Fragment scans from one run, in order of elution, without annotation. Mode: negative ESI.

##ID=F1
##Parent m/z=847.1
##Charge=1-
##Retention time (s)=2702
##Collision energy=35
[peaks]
757.2	3%
802.5	6%
811.2	5%
823.4	7%
831.5	12%
838.7	100%
847.0	24%

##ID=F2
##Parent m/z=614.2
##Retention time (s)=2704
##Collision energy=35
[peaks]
413.4	3%
465.9	7%
517.8	5%
518.4	18%
526.1	15%
546.2	23%
551.8	2%
568.0	100%
569.0	67%
569.7	22%
588.3	12%
591.4	20%
595.5	23%
596.3	36%
596.9	12%

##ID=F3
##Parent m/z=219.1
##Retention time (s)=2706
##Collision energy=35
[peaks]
175.1	4%
201.1	100%
201.9	11%
203.0	3%

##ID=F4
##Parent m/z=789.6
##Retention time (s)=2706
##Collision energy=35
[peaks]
687.7	76%
703.9	19%
763.8	70%
767.6	30%
771.1	100%
780.3	92%

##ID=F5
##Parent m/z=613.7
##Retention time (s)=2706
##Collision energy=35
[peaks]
293.0	15%
302.2	8%
395.4	40%
396.9	25%
424.4	23%
455.4	23%
465.5	23%
500.1	20%
517.2	45%
527.3	63%
528.9	90%
546.1	21%
549.3	70%
554.9	26%
566.8	100%
567.9	14%
570.1	34%
578.9	15%
593.2	36%
595.2	85%
596.3	37%
607.0	20%
614.0	26%

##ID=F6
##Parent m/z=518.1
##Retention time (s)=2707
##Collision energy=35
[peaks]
214.2	11%
343.1	10%
472.1	36%
474.2	54%
480.2	16%
494.8	17%
497.8	50%
499.9	50%
500.8	18%
503.0	9%
508.3	26%
518.4	100%

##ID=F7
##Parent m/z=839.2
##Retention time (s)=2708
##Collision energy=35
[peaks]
704.9	46%
726.8	39%
766.3	35%
792.9	36%
794.0	39%
794.9	36%
803.6	13%
812.2	48%
819.3	29%
821.5	35%
829.0	100%
830.1	13%
839.6	37%

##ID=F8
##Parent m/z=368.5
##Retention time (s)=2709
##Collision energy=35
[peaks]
167.0	30%
210.1	8%
220.0	21%
257.4	11%
272.1	36%
279.8	6%
283.0	4%
293.9	60%
295.4	25%
296.3	40%
300.2	5%
322.2	60%
323.7	81%
325.1	39%
330.3	7%
330.9	12%
332.2	20%
333.2	4%
334.5	24%
338.0	18%
347.2	22%
348.1	16%
350.2	100%
351.1	69%
355.1	12%

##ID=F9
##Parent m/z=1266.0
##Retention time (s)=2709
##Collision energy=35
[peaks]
1018.2	10%
1106.1	100%
1196.0	52%
1243.4	19%
1263.5	67%

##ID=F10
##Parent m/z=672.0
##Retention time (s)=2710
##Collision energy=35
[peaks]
513.8	11%
565.3	5%
584.9	16%
586.0	27%
593.6	41%
614.0	18%
619.3	57%
623.4	27%
624.9	5%
631.9	49%
632.6	7%
638.0	6%
643.9	10%
653.8	40%
654.8	100%
671.7	22%

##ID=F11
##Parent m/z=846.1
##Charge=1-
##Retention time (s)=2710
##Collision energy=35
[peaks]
569.1	30%
723.5	82%
773.9	16%
777.5	11%
798.6	20%
799.5	100%
813.3	10%
814.4	70%
816.9	62%
822.6	42%
827.6	12%
845.8	24%

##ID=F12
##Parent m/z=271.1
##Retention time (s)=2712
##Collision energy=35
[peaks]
225.0	100%
227.1	2%
252.9	24%

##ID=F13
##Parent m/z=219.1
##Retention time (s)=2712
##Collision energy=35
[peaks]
173.1	3%
175.0	8%
201.1	100%
202.0	12%

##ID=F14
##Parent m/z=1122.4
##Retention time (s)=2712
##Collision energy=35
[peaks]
1032.5	23%
1122.3	100%

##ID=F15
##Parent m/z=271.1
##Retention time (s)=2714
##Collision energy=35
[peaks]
225.0	100%
227.0	2%
252.9	22%

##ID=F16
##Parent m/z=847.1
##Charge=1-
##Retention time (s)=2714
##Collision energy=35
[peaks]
594.1	20%
711.2	16%
760.9	25%
787.8	14%
800.7	100%
807.3	24%
811.0	14%
816.8	22%
818.7	11%
828.9	40%
838.8	87%
846.9	38%

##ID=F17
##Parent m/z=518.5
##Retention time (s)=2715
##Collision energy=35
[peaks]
184.0	37%
428.3	10%
431.0	13%
443.5	35%
446.1	18%
470.3	45%
472.1	10%
472.9	11%
474.8	11%
479.6	13%
482.3	100%
490.3	31%
500.8	90%
501.4	9%
508.8	8%

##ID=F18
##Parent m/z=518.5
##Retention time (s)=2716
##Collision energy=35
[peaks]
347.1	15%
403.2	21%
421.1	14%
423.2	16%
437.3	23%
450.0	100%
472.3	97%
473.2	97%
474.2	33%
482.0	51%
483.0	59%
486.6	66%
499.9	67%
501.2	22%

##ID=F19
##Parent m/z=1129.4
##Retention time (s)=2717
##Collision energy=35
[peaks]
1027.8	59%
1083.1	81%
1108.9	36%
1120.1	92%
1129.4	100%

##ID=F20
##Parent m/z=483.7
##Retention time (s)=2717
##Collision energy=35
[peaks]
220.3	11%
311.1	16%
319.2	16%
336.2	40%
338.0	16%
339.2	4%
373.3	10%
382.6	15%
387.3	13%
388.1	7%
393.7	5%
396.3	23%
397.3	9%
406.9	22%
409.0	8%
409.7	7%
414.8	5%
420.8	12%
437.1	28%
438.3	12%
439.4	13%
448.5	100%
454.3	8%
465.4	40%
466.1	62%
473.8	25%
474.4	83%
475.5	6%

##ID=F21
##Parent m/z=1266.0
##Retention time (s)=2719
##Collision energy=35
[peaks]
1006.7	34%
1227.9	100%
1230.1	62%

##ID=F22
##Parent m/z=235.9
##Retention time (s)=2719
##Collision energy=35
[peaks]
145.9	100%
191.2	9%
192.0	10%
208.2	2%
217.3	10%
218.2	6%
220.9	2%

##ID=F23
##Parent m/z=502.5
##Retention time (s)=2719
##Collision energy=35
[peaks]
218.0	20%
358.7	6%
373.2	7%
397.0	10%
401.1	5%
405.8	4%
414.9	8%
427.3	15%
434.4	5%
447.2	8%
455.8	50%
456.4	28%
457.9	73%
458.9	57%
461.0	26%
466.2	37%
473.8	21%
484.0	50%
485.2	100%
487.0	10%
493.4	7%
502.7	8%

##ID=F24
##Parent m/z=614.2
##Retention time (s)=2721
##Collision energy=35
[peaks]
187.3	17%
329.1	13%
517.2	9%
522.2	10%
530.1	10%
554.2	29%
568.1	100%
570.4	52%
572.7	10%
577.9	26%
595.7	14%
596.8	16%
606.1	13%

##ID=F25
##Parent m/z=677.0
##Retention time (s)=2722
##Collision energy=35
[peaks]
449.1	19%
565.1	44%
574.2	18%
588.1	64%
612.7	9%
624.1	65%
628.8	19%
632.6	25%
638.7	8%
639.3	39%
641.1	13%
649.4	100%
653.8	98%
658.9	30%

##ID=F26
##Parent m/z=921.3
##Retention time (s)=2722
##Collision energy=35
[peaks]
744.4	28%
852.8	23%
874.6	15%
876.0	39%
901.6	18%
903.0	77%
921.4	100%

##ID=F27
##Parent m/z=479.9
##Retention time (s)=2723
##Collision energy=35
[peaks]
287.4	10%
320.1	4%
343.4	9%
366.0	12%
373.3	9%
386.5	7%
390.1	7%
394.0	2%
395.3	8%
405.2	12%
415.8	10%
418.2	10%
432.8	41%
433.8	37%
435.9	100%
442.1	6%
444.1	22%
456.2	10%
461.1	6%
461.9	44%
470.6	22%
477.5	4%

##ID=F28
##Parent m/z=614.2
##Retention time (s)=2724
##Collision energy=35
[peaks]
279.2	3%
405.4	18%
469.9	3%
516.9	19%
546.1	4%
551.1	10%
555.9	5%
567.6	11%
568.9	9%
570.1	21%
583.5	7%
586.8	2%
596.1	100%
597.1	29%
605.8	13%
613.9	46%

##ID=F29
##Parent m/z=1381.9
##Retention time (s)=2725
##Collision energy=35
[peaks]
1362.6	100%

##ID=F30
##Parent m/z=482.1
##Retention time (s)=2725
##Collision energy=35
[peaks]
199.1	3%
205.1	2%
297.5	8%
320.1	4%
333.9	23%
373.1	14%
375.0	12%
382.2	3%
386.3	100%
390.5	5%
392.0	14%
397.8	10%
421.0	20%
435.6	14%
436.4	19%
437.3	26%
439.0	6%
458.0	21%
458.7	11%
463.0	7%
463.9	22%
465.4	20%
466.9	2%
478.0	13%

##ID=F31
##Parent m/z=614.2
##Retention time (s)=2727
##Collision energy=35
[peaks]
359.5	33%
394.2	36%
441.0	14%
517.8	34%
530.1	54%
568.0	27%
569.2	15%
578.4	46%
585.7	43%
590.9	28%
595.1	44%
597.0	43%
598.1	20%
605.6	100%

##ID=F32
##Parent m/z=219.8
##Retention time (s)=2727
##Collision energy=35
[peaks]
201.1	100%
202.0	30%

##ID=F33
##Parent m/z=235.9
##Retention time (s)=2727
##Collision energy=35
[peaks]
145.9	100%
173.9	5%
190.2	3%
191.2	19%
192.0	23%
217.2	15%
218.1	5%
236.1	2%

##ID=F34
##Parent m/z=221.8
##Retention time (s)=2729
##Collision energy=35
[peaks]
122.2	5%
177.0	12%
177.8	9%
186.0	9%
193.3	8%
201.1	2%
203.1	77%
203.8	100%
205.7	7%
222.0	9%

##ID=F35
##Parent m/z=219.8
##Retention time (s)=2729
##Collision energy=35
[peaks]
175.0	5%
201.1	100%
202.0	30%

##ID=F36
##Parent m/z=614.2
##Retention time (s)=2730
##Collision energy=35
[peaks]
471.1	6%
521.0	14%
540.0	8%
542.2	19%
547.3	23%
568.1	28%
570.7	35%
591.3	35%
592.1	10%
592.8	16%
596.0	100%
596.8	14%
599.2	23%
601.0	12%
604.8	31%
605.7	9%

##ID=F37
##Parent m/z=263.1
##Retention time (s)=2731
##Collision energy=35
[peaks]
183.3	3%
185.2	15%
195.1	2%
201.2	7%
216.9	8%
219.1	52%
220.2	3%
227.2	14%
228.9	2%
245.1	100%

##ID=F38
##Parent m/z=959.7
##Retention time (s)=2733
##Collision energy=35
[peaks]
807.0	25%
894.0	52%
913.7	52%
931.4	73%
941.9	100%

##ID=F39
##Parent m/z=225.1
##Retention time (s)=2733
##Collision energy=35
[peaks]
179.0	2%
207.1	100%

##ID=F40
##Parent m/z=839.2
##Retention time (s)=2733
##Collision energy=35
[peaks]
775.9	19%
814.8	22%
815.5	21%
820.8	82%
824.9	100%

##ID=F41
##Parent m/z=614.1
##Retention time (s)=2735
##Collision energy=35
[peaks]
420.8	30%
472.4	73%
490.4	13%
491.1	45%
512.7	60%
545.9	100%
547.1	23%
557.3	52%
568.7	94%
570.2	29%
581.6	21%
594.9	27%
597.0	78%
604.8	86%

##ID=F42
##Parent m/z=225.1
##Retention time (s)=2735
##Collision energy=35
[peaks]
207.1	100%

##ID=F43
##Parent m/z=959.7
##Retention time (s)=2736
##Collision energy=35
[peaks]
834.7	20%
866.1	18%
900.0	21%
923.0	11%
937.8	100%

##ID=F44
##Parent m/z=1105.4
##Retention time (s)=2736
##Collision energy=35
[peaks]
1048.6	26%
1083.5	100%
1086.1	33%

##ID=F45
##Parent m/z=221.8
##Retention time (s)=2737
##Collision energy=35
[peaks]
177.2	6%
178.0	15%
179.2	3%
193.1	6%
201.3	3%
203.2	98%
203.9	100%
205.0	14%
221.9	11%

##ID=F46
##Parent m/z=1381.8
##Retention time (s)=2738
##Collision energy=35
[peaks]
1360.7	100%

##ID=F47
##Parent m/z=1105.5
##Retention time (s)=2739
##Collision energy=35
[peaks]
1059.1	25%
1066.1	35%
1068.8	22%
1086.1	9%
1096.6	100%
1105.1	67%

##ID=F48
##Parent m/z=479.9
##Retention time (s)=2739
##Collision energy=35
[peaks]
230.8	15%
292.3	3%
332.4	15%
365.3	13%
366.5	8%
384.1	6%
405.8	31%
432.3	9%
433.6	100%
434.4	4%
435.7	40%
436.8	59%
442.2	9%
443.4	39%
454.9	5%
461.0	30%
462.2	89%
470.7	18%
473.1	13%
479.9	21%

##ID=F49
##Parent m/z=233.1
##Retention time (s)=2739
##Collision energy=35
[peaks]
188.8	4%
215.1	100%
217.1	5%
233.1	5%

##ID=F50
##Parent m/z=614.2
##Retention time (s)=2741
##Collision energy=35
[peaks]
367.3	100%
422.0	18%
525.9	11%
534.4	18%
565.8	32%
568.1	13%
585.5	23%
586.9	17%
590.9	93%
591.5	19%
596.1	83%
598.8	39%

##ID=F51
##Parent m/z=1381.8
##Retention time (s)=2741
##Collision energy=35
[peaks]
1355.1	100%

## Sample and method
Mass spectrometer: LTQ-FT (Thermo Fisher Scientific)
Sample: blank or medium control
Dataset: LC-MS analysis of parsley
